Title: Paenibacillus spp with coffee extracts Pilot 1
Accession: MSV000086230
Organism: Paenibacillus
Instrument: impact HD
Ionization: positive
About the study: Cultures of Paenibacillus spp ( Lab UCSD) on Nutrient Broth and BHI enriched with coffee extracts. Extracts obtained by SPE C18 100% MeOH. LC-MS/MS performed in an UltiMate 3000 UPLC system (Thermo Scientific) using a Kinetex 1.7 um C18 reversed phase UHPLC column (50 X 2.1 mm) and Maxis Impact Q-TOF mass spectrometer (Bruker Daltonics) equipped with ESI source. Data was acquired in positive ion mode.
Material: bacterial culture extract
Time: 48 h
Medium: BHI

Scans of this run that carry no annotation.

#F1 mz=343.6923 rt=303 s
m/z: 70.0254,71.0297,84.0432,110.0387,111.0443,112.0549,115.0552,120.0501,127.0567,142.0695,154.0718,155.0550,156.0520,157.0837,166.0351,169.0834,178.1098,183.1278,186.1134,197.0802,214.1121,217.1121,223.1331,224.1365,229.1357,251.1333,252.1376,255.2202,256.2198,263.1828,311.1653
I: 82.1,11.0,20.3,71.8,10.7,27.6,9.6,45.1,11.3,12.6,10.0,29.3,12.2,31.5,10.0,100.0,29.6,20.2,37.2,34.0,95.7,19.9,37.6,9.9,65.5,48.9,11.5,26.0,11.3,20.5,11.9

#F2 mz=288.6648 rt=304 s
m/z: 70.0260,83.0225,86.0616,93.0089,95.0256,110.0393,111.0414,112.0483,116.0394,120.0501,127.0551,138.0371,155.0668,166.0350,174.9925,178.1107,179.1138,181.0876,193.1134,206.1075,211.1251,221.1337,223.1360,224.1374,234.1014,251.1338,252.1388
I: 15.6,7.1,7.1,3.3,2.0,100.0,8.9,2.3,32.6,2.7,1.8,4.2,2.4,3.0,2.9,46.1,2.8,2.7,2.4,9.2,3.0,2.0,56.7,3.7,3.5,29.5,2.2

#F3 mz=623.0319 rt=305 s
m/z: 125.9625,247.9158,269.9224,274.9177,287.9334,289.9296,290.9142,291.9264,309.9395,311.9346,329.9489,331.9420,333.9388,349.9535,351.9499,352.9350,353.9451,373.9545,391.9657,393.9625,395.9592,413.9698,415.9648,455.9821,457.9762,475.9901,477.9854,478.9860,540.0042,541.0067,558.0152,559.0168,623.0322
I: 4.4,3.6,4.9,3.4,4.9,9.9,7.6,4.2,4.6,4.3,6.0,17.1,4.1,3.2,11.3,3.6,5.4,5.8,4.4,27.7,5.0,15.4,15.5,21.5,6.7,25.7,42.1,3.4,100.0,8.8,33.3,3.3,81.5

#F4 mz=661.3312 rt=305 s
m/z: 70.0254,104.0217,120.0502,147.0501,217.1142,235.0986,244.1120,245.1127,252.0615,269.0906,270.0913,278.1339,280.1521,296.1469,341.1709,342.1755,351.1927,363.1706,380.1566,395.2205,397.1579,398.1506,428.6931,485.2292,485.7316,526.2677,527.2751,534.2604,573.3141,623.8159,624.3090,631.2802,632.8193,633.3165,658.8765,659.3388
I: 11.4,4.9,21.2,17.2,6.0,8.8,93.3,13.8,5.1,17.4,4.7,8.6,4.7,8.8,100.0,21.2,4.9,9.1,12.2,9.6,17.5,5.0,5.7,13.0,5.1,5.9,5.1,4.7,6.3,8.5,7.5,6.2,7.3,5.4,5.2,4.7

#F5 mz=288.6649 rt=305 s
m/z: 70.0268,83.0250,84.0442,86.0595,93.0103,95.0261,110.0395,111.0429,116.0395,117.0433,129.0723,138.0373,155.0655,161.0825,178.1108,179.1141,183.1259,206.1092,222.1456,223.1361,224.1374,234.1036,251.1335,252.1392
I: 13.9,3.5,3.4,7.4,4.4,6.8,100.0,10.1,37.2,3.7,2.4,4.9,3.5,2.1,40.2,4.8,5.6,4.8,2.0,60.0,11.7,2.1,27.9,4.7

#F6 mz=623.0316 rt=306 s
m/z: 125.9614,245.9204,247.9162,269.9225,287.9330,289.9295,290.9147,291.9257,309.9391,311.9331,329.9478,331.9421,333.9374,349.9538,351.9503,352.9348,353.9468,373.9559,391.9664,393.9631,395.9594,413.9695,415.9655,455.9826,457.9777,475.9900,477.9842,478.9837,540.0039,541.0052,558.0151,623.0306
I: 4.6,3.9,3.3,4.1,5.2,7.7,4.3,4.2,3.8,3.4,4.4,15.0,4.9,3.6,9.2,3.5,5.3,5.7,4.4,25.6,4.3,17.2,14.2,20.9,6.8,24.8,35.8,3.6,100.0,10.0,31.4,82.5

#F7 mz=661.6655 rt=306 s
m/z: 70.0259,110.0391,120.0495,147.0499,227.0857,235.1003,244.1122,245.1057,252.0660,252.1179,266.1018,269.0919,278.1364,296.1466,323.1618,324.1430,341.1706,342.1766,343.1711,363.1670,367.2193,377.2082,380.1626,395.2187,397.1548,485.2343,485.7403,526.2678,533.7616,534.7645,573.3153,623.8095,624.3082,631.2816,633.3151,658.8568
I: 11.6,5.5,24.0,19.6,5.4,8.6,88.7,19.9,5.7,5.3,5.1,14.8,16.2,14.6,5.4,7.3,100.0,21.4,6.4,9.3,6.5,6.2,9.1,9.6,11.2,10.2,6.3,11.0,5.5,5.5,9.3,9.9,9.5,5.4,6.5,5.3

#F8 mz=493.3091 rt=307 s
m/z: 70.0255,110.0399,112.0541,120.0512,121.0528,126.0262,128.9228,129.0725,136.0480,143.0560,155.0425,166.0634,171.0367,172.0828,181.0734,183.1271,226.0986,229.1387,235.1212,243.1082,244.1137,251.0324,289.1639,350.1866,441.2098,447.2461,473.2134,493.3088
I: 3.7,2.2,1.9,3.1,1.8,1.7,1.7,1.6,7.3,1.7,2.1,1.7,1.7,1.8,2.3,1.8,2.3,10.4,2.0,2.5,1.7,1.7,4.4,1.7,1.9,1.8,1.8,100.0

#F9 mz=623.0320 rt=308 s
m/z: 125.9622,245.9197,267.9273,269.9227,274.9184,287.9346,289.9299,290.9141,291.9243,309.9393,311.9345,329.9472,331.9416,333.9384,349.9535,351.9487,352.9350,353.9457,371.9594,373.9560,391.9668,393.9630,395.9583,411.9718,413.9695,415.9662,455.9817,457.9789,475.9889,477.9853,478.9814,540.0032,541.0063,558.0159,623.0318
I: 4.3,3.4,3.5,7.2,4.0,5.7,8.3,6.9,3.9,3.9,4.2,4.3,14.3,4.6,4.2,10.4,3.5,5.1,3.5,5.1,4.4,28.0,5.0,3.7,17.5,16.9,23.5,6.9,28.2,43.8,3.9,100.0,8.5,34.3,78.4

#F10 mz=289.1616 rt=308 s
m/z: 70.0264,83.0247,84.0451,86.0600,93.0111,95.0267,107.0169,110.0392,111.0407,116.0404,117.0417,121.0095,136.0556,137.0466,138.0370,155.0667,166.0350,178.1105,179.1102,221.1315,223.1369,224.1380,251.1340,289.1598
I: 13.1,3.5,4.3,5.9,6.3,5.9,2.4,100.0,4.6,14.1,2.3,2.4,3.0,2.7,4.4,4.6,2.2,51.0,6.8,2.3,30.3,6.8,12.8,9.4

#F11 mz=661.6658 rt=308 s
m/z: 70.0266,120.0489,147.0497,148.0522,166.0346,195.0898,217.1111,229.1335,235.1004,244.1115,245.1100,252.0617,266.1108,269.0936,278.1349,296.1488,341.1701,342.1744,352.1978,366.1631,367.2232,377.2129,380.1614,391.1709,395.2181,397.1550,485.2374,485.7401,486.2416,488.2468,489.2329,526.2695,533.7582,573.3074,624.3046,659.3503
I: 5.0,15.2,13.9,4.3,6.6,5.6,7.1,6.2,9.7,80.0,16.1,4.9,7.5,10.2,16.0,7.2,100.0,16.8,5.8,5.7,6.1,4.4,8.9,4.7,9.2,10.7,7.0,6.3,4.0,5.3,4.3,8.7,7.8,5.1,6.5,4.3

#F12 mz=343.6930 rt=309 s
m/z: 70.0263,84.0090,84.0453,105.0021,110.0387,112.0555,113.0592,120.0512,127.0587,140.0545,154.0718,155.0565,166.0414,169.0852,178.1102,180.0555,183.1272,186.1111,197.0811,200.8946,206.1073,211.1203,214.1104,218.1158,223.1358,229.1371,230.1388,236.9181,251.1353,255.2146,271.1432,311.1717,341.1956
I: 56.9,8.7,17.8,10.7,59.1,13.9,9.1,15.5,23.5,12.5,9.0,18.1,7.6,36.3,24.1,8.5,12.8,12.9,34.9,15.5,10.2,9.9,100.0,9.7,44.1,31.1,7.7,7.7,38.5,7.6,8.5,7.7,7.5

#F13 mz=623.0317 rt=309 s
m/z: 125.9609,245.9194,269.9219,274.9183,287.9347,289.9298,290.9128,291.9246,311.9362,329.9475,331.9428,333.9385,351.9501,353.9460,373.9561,393.9625,395.9591,411.9751,413.9703,415.9654,455.9825,457.9785,475.9894,477.9843,478.9841,540.0038,541.0039,558.0142,623.0311
I: 4.6,3.3,5.2,3.4,5.1,7.3,5.4,4.5,3.2,4.1,15.5,4.4,9.8,4.8,4.9,26.9,5.1,3.4,14.5,13.8,21.6,7.9,23.3,36.8,3.6,100.0,9.3,35.1,78.7

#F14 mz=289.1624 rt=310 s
m/z: 70.0269,83.0238,86.0591,87.0602,93.0114,95.0256,98.0254,107.0300,110.0394,111.0400,112.0549,116.0392,123.0268,129.0725,155.0617,174.9907,178.1111,179.1179,181.0845,195.0951,206.1069,218.9109,223.1357,224.1377,234.1053,251.1342,289.1602
I: 15.7,4.2,5.4,2.6,4.1,11.7,2.5,4.0,100.0,7.8,4.8,13.7,3.1,2.7,4.4,3.0,37.5,4.8,3.6,3.7,4.3,2.6,37.9,6.2,4.6,12.4,11.6

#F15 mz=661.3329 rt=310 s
m/z: 120.0506,130.0205,147.0510,148.0535,181.0729,183.1264,195.0956,217.1145,227.0841,235.0974,244.1117,245.0992,269.0910,270.0887,278.1382,289.1643,324.1442,341.1716,342.1736,363.1673,367.2206,377.2108,380.1595,380.6645,395.2197,397.1603,485.2332,485.7386,488.2474,533.7549,534.2557,573.3134,623.8107,624.3080,633.3210,646.3488
I: 14.4,7.1,13.4,4.8,5.2,7.9,5.8,6.3,9.4,9.7,64.6,10.9,14.2,4.7,15.1,5.3,6.3,100.0,22.1,6.7,5.7,5.0,7.0,5.6,6.8,9.8,8.9,12.1,6.6,8.0,5.0,11.2,11.9,8.6,7.8,5.5

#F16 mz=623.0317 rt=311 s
m/z: 125.9616,247.9156,269.9216,287.9340,289.9292,290.9142,291.9245,292.9108,311.9351,329.9479,331.9435,333.9405,349.9546,351.9507,352.9353,353.9447,373.9550,391.9682,393.9626,395.9600,413.9704,415.9645,455.9825,457.9787,475.9901,477.9847,478.9800,540.0037,541.0049,558.0154,559.0189,623.0323
I: 5.3,3.7,6.3,4.8,8.7,6.0,3.6,3.3,4.7,6.4,14.2,4.6,3.6,9.4,3.7,4.7,4.5,3.4,25.0,5.4,16.5,12.9,22.0,6.8,22.5,37.4,3.3,100.0,9.4,32.8,4.7,81.4

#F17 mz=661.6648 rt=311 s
m/z: 70.0260,120.0510,147.0479,183.1274,195.0930,217.1155,244.1112,245.1145,252.1225,266.1053,269.0912,278.1328,296.1470,297.1429,324.1447,341.1708,342.1766,363.1659,364.1703,377.2068,380.1626,380.6606,395.2257,396.2259,397.1603,398.1592,471.7390,485.2372,485.7370,519.2683,526.2639,610.8010,623.8145,624.3136,632.8191,633.3107
I: 5.7,6.9,15.1,5.3,8.6,9.0,64.6,34.5,5.1,7.4,12.3,19.7,9.4,5.8,9.0,100.0,29.0,7.6,5.0,11.4,12.4,5.4,9.4,4.6,9.5,4.8,4.7,6.4,10.1,4.9,5.8,6.7,6.2,8.1,7.0,5.2

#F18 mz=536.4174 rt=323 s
m/z: 129.0734,185.0880,205.1740,217.1119,227.0793,241.0939,245.0872,259.1063,269.1619,281.1946,282.1971,287.1768,287.6925,296.1983,296.6984,297.1587,303.1762,305.1824,315.1703,316.1763,333.1832,334.1867,351.1936,407.3019,407.8072,439.2675,443.2646,453.2864,457.2794,467.2968,468.2978,481.3112,485.3058,499.3269,534.3307,534.8410
I: 14.8,12.4,16.4,11.9,21.8,17.7,16.8,27.6,15.5,100.0,11.6,39.1,13.7,76.4,18.0,31.2,20.0,12.6,44.6,11.5,58.5,12.6,14.7,49.5,19.1,14.7,17.2,16.8,12.5,17.9,13.0,22.4,14.4,11.0,13.3,13.7

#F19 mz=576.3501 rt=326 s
m/z: 70.0273,110.0394,111.0408,116.0388,120.0487,122.0406,129.0748,138.0408,166.0343,171.0518,178.1100,179.1154,183.1257,184.1296,206.1080,211.1232,212.1291,213.1415,223.1361,224.1369,224.2178,229.1341,235.1086,251.1342,252.1388,284.1457,303.1789,324.2122,326.1951,327.2003,330.1777,461.2833,462.2793,555.2923,573.3184,576.3417
I: 12.9,47.6,6.3,21.2,3.5,3.6,3.9,6.5,5.6,3.1,25.8,6.1,76.4,7.7,3.5,85.8,14.4,3.4,100.0,16.7,3.3,12.6,3.3,68.3,10.4,3.4,13.2,5.6,38.9,10.0,3.7,7.9,5.9,3.5,8.1,11.9

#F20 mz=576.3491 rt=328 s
m/z: 70.0243,86.0608,110.0394,111.0464,116.0398,129.0747,138.0387,178.1099,183.1263,184.1286,199.0875,206.1081,207.1037,211.1246,212.1277,217.1000,223.1365,224.1402,229.1385,230.1429,234.1061,244.1117,251.1330,252.1335,278.1346,314.1580,326.1941,327.1973,328.2077,330.1849,433.2899,439.2861,461.2822,462.2811,573.3084,576.3510
I: 5.0,6.4,36.2,3.4,23.2,3.0,10.9,19.9,65.0,13.5,2.8,5.0,3.5,70.6,11.4,3.0,100.0,11.3,13.1,3.6,5.5,3.1,86.5,8.1,3.2,5.1,26.3,10.9,3.0,7.2,3.8,6.1,16.2,3.9,4.7,13.5

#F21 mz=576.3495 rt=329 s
m/z: 70.0257,86.0620,95.0260,110.0394,111.0406,116.0398,129.0730,136.0480,138.0392,171.0541,178.1107,179.1149,183.1261,184.1289,206.1089,211.1241,212.1251,223.1357,224.1392,229.1378,230.0910,251.1335,252.1320,303.1834,314.1555,326.1949,327.1989,330.1797,433.2932,439.2884,461.2823,462.2755,576.3501
I: 6.6,7.6,3.8,56.5,5.5,25.9,4.8,2.9,4.1,4.1,29.6,5.4,89.4,16.9,5.3,78.7,15.0,100.0,12.7,19.9,2.9,94.0,15.8,8.1,6.1,36.6,7.4,4.3,3.8,3.7,9.5,3.7,12.9

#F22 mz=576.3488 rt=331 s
m/z: 70.0277,110.0391,111.0420,116.0403,122.0392,138.0383,139.0357,166.0334,178.1097,179.1116,183.1265,184.1307,206.1082,211.1240,212.1296,217.0963,223.1367,224.1413,225.1447,228.9640,229.1355,234.1063,251.1334,252.1345,266.1095,314.1655,324.2207,326.1962,327.1982,407.2054,439.2741,461.2830,576.3498
I: 4.9,39.5,5.7,12.3,2.7,8.6,3.2,3.3,29.1,4.2,63.8,6.1,9.7,67.2,8.9,3.2,100.0,14.3,3.0,3.1,20.7,7.5,79.2,15.5,3.1,3.5,5.5,37.8,9.1,2.8,3.5,9.2,13.5

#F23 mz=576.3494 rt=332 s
m/z: 70.0255,110.0404,116.0389,120.0539,127.0538,138.0387,155.0619,172.9504,178.1111,179.1163,183.1262,184.1301,197.1139,206.1087,211.1228,212.1263,218.1031,223.1360,224.1402,229.1355,251.1335,252.1360,280.2850,324.2151,326.1980,327.1973,330.1739,439.2847,461.2811,462.2801,573.3279,576.3486
I: 7.8,46.5,28.9,3.4,4.1,14.5,3.6,4.3,27.3,5.8,61.8,8.6,4.2,13.2,79.2,6.3,3.5,100.0,16.8,24.5,84.1,17.0,3.8,4.1,35.9,8.9,3.8,4.4,11.9,5.1,4.4,10.0

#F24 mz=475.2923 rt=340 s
m/z: 86.0261,104.9599,129.0720,147.0901,174.9924,178.9337,233.0152,251.0300,252.0339,253.0387,269.0419,307.0968,308.0995,309.1070,310.1069,317.1932,318.1919,325.1052,363.1618,364.1655,365.1703,381.1704,419.2282,473.3341
I: 1.3,1.4,1.4,1.9,2.4,1.4,1.4,100.0,15.7,2.0,1.4,75.4,17.4,2.0,1.8,6.6,1.4,2.5,60.7,14.1,1.5,2.4,2.6,1.7

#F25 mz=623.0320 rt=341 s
m/z: 125.9617,245.9203,269.9196,287.9340,289.9295,290.9146,291.9254,329.9451,331.9424,333.9373,349.9514,351.9487,352.9344,353.9443,371.9600,373.9559,391.9693,393.9633,395.9588,413.9698,415.9659,455.9811,457.9776,475.9889,477.9843,478.9844,540.0039,541.0081,558.0142,619.4402,620.4434,623.0312
I: 3.9,3.2,4.9,4.6,6.8,4.7,4.8,4.9,14.0,4.0,3.4,9.7,3.8,5.3,3.2,4.5,3.3,22.6,3.9,15.3,12.3,18.5,7.2,23.7,33.0,3.3,100.0,8.1,30.2,7.5,8.4,85.9

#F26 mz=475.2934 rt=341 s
m/z: 86.0588,104.9595,183.1286,229.1367,240.9509,250.9995,251.0300,252.0322,269.0515,307.0958,308.1005,309.0994,325.1107,363.1612,364.1667,419.2275,420.2532,473.3398
I: 1.9,2.3,2.3,5.3,2.2,2.2,100.0,21.4,2.0,92.4,16.5,3.2,3.1,68.8,22.1,4.2,2.2,2.6

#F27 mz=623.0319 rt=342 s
m/z: 125.9618,245.9198,247.9166,267.9259,269.9223,274.9159,287.9344,289.9302,290.9121,291.9253,311.9352,329.9452,331.9436,333.9388,349.9542,351.9495,353.9444,373.9541,391.9693,393.9639,395.9588,411.9737,413.9695,415.9662,455.9826,457.9763,475.9888,477.9849,540.0031,541.0039,558.0146,559.0201,619.4372,620.4435,623.0313
I: 5.0,3.7,3.8,3.7,6.2,4.0,5.3,8.8,5.9,5.5,3.9,5.6,16.8,4.5,3.6,9.6,5.0,6.0,4.9,26.1,5.8,3.5,16.4,16.1,21.5,8.5,27.2,44.1,100.0,10.3,32.5,4.0,5.7,8.9,85.1

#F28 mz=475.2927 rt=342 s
m/z: 104.9587,128.9232,136.0474,147.0900,171.0555,172.9593,186.9743,229.1371,251.0296,252.0333,254.9624,269.0404,307.0169,307.0966,308.0996,309.0997,317.1902,325.1031,326.1129,363.1620,364.1627,419.2297,473.3187
I: 4.4,2.2,3.1,2.5,3.0,2.8,3.8,4.0,100.0,15.9,3.2,2.8,2.3,88.5,18.5,3.5,2.4,2.5,4.1,67.9,17.0,3.1,2.2

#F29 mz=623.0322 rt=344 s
m/z: 125.9618,245.9211,247.9152,269.9220,274.9175,287.9347,289.9307,290.9131,291.9226,292.9111,309.9374,311.9349,329.9476,331.9430,333.9407,349.9543,351.9496,352.9354,353.9471,373.9559,391.9693,393.9620,395.9600,411.9734,413.9700,415.9640,455.9827,457.9780,475.9893,477.9848,478.9781,540.0028,541.0061,558.0148,619.4379,623.0317
I: 4.1,3.7,3.4,4.5,4.9,5.5,9.4,4.2,3.9,4.1,3.4,4.5,5.3,15.9,3.4,4.0,12.6,3.6,6.4,4.8,3.4,24.8,3.6,3.8,16.6,12.7,23.5,7.7,27.8,42.8,4.6,100.0,8.9,32.6,3.3,77.9

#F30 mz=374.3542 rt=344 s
m/z: 70.0269,88.0404,118.0559,120.0517,122.0509,147.0853,159.0696,167.0565,185.0732,244.1471,283.2463,317.1948,326.3296,327.3351,356.3466,374.3547
I: 3.5,23.2,5.1,3.2,8.1,3.8,3.9,8.0,3.4,6.4,3.3,6.3,100.0,20.4,6.4,50.7

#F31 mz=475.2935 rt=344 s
m/z: 104.9594,155.0542,172.9559,186.9711,251.0316,252.0318,307.0956,308.0998,325.1119,363.1617,364.1647,419.2254,473.3281
I: 4.0,2.6,3.8,2.2,100.0,11.3,68.5,11.6,2.7,60.0,12.6,2.8,2.8

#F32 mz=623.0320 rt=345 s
m/z: 125.9623,245.9191,269.9211,274.9172,287.9334,289.9312,290.9131,291.9254,309.9367,311.9351,329.9475,331.9433,333.9388,349.9535,351.9497,352.9353,353.9490,354.9285,373.9572,391.9654,393.9625,395.9582,411.9720,413.9702,415.9650,455.9814,457.9789,475.9892,477.9846,478.9818,540.0034,541.0062,558.0152,623.0319
I: 4.2,3.4,5.5,3.8,4.9,9.4,6.0,4.0,4.1,3.5,5.4,13.7,5.0,4.5,11.6,4.1,5.3,3.4,5.1,3.6,28.9,4.7,4.1,14.8,14.8,23.5,7.7,26.2,34.6,3.7,100.0,9.4,31.4,76.6

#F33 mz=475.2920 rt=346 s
m/z: 104.9591,147.0876,174.9881,184.8670,186.9723,217.1136,233.1016,251.0297,252.0354,253.0400,269.0401,307.0973,308.1003,363.1618,364.1648,420.2285,473.3392
I: 7.2,2.1,3.2,3.0,3.4,2.4,2.1,100.0,9.2,2.5,2.4,88.8,12.4,47.4,13.8,3.4,2.5

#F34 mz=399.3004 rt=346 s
m/z: 93.0362,104.9598,110.0404,309.2643,317.1926,331.2118,332.2142,399.3004
I: 5.5,4.4,5.6,5.6,9.4,55.7,12.0,100.0

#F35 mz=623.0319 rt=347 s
m/z: 125.9612,245.9197,247.9150,267.9257,269.9224,274.9164,287.9330,289.9304,290.9132,291.9247,309.9382,311.9359,329.9463,331.9423,333.9381,349.9534,351.9496,352.9348,353.9465,371.9597,373.9534,391.9663,393.9619,395.9596,413.9709,415.9648,455.9826,457.9790,475.9894,477.9848,540.0035,541.0062,558.0145,559.0159,623.0316
I: 3.7,4.0,3.3,3.7,6.2,4.6,4.9,7.4,5.6,4.7,4.0,3.8,6.5,16.0,4.5,3.7,10.6,4.5,4.9,3.0,4.7,3.7,24.2,5.6,15.4,12.6,22.5,7.1,25.8,36.2,100.0,7.7,30.1,3.6,81.2

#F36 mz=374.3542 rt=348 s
m/z: 70.0269,88.0386,118.0560,120.0477,122.0543,148.9911,167.0541,229.1368,244.1502,283.2505,312.3102,326.3305,327.3318,331.2096,332.2151,356.3449,374.3529
I: 10.6,18.4,8.4,5.0,9.4,4.8,8.8,6.5,5.2,13.4,12.2,100.0,18.4,54.2,9.0,10.7,66.6

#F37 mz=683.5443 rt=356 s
m/z: 104.9602,184.8622,229.1391,230.0955,243.1189,350.2465,353.2567,354.2605,355.2679,356.2078
I: 2.2,3.5,5.1,5.2,6.5,4.5,100.0,19.1,3.5,2.2

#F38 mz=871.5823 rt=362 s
m/z: 84.9918,91.0032,95.0509,109.0692,121.0700,127.0075,135.0889,137.1035,145.0224,145.0590,149.1048,163.0349,163.1228,175.1240,177.1397,191.1578,192.1614,193.1747,205.1751,217.1761,219.1922,231.1920,255.1815,301.2412,309.2293,319.2520,323.2486,337.2633,338.2675,493.4417,494.4360,511.4468,512.4499,529.4586,530.4617,531.4661
I: 5.0,6.4,8.4,5.6,4.4,4.3,5.8,6.9,20.3,5.5,8.9,38.3,29.1,9.3,13.3,25.8,5.9,6.8,13.2,6.6,4.2,12.0,4.1,7.0,5.9,10.2,8.1,24.9,7.4,5.8,6.5,10.8,7.2,100.0,41.5,8.9

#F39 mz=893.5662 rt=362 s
m/z: 229.1388,383.2266,384.2167,890.4852,891.5687,893.5646
I: 1.3,1.1,1.0,0.6,0.7,100.0

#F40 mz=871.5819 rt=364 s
m/z: 84.9923,91.0039,95.0513,96.9977,109.0702,123.0861,127.0090,135.0872,137.1064,145.0219,145.0585,149.1038,163.0355,163.1229,165.1370,177.1395,191.1575,193.1740,205.1723,217.1731,231.1919,243.1916,283.2284,301.2395,309.2286,319.2517,337.2624,339.2697,379.3145,493.4358,511.4527,512.4493,529.4577,530.4626,868.6053,868.6362
I: 5.9,7.1,4.3,5.1,6.1,3.5,7.6,6.3,5.8,26.0,14.0,11.2,28.1,22.6,7.7,7.8,16.0,4.3,5.3,4.1,8.7,3.4,7.0,7.2,4.8,6.7,17.7,3.7,5.8,3.7,14.1,4.9,100.0,43.0,4.3,5.0
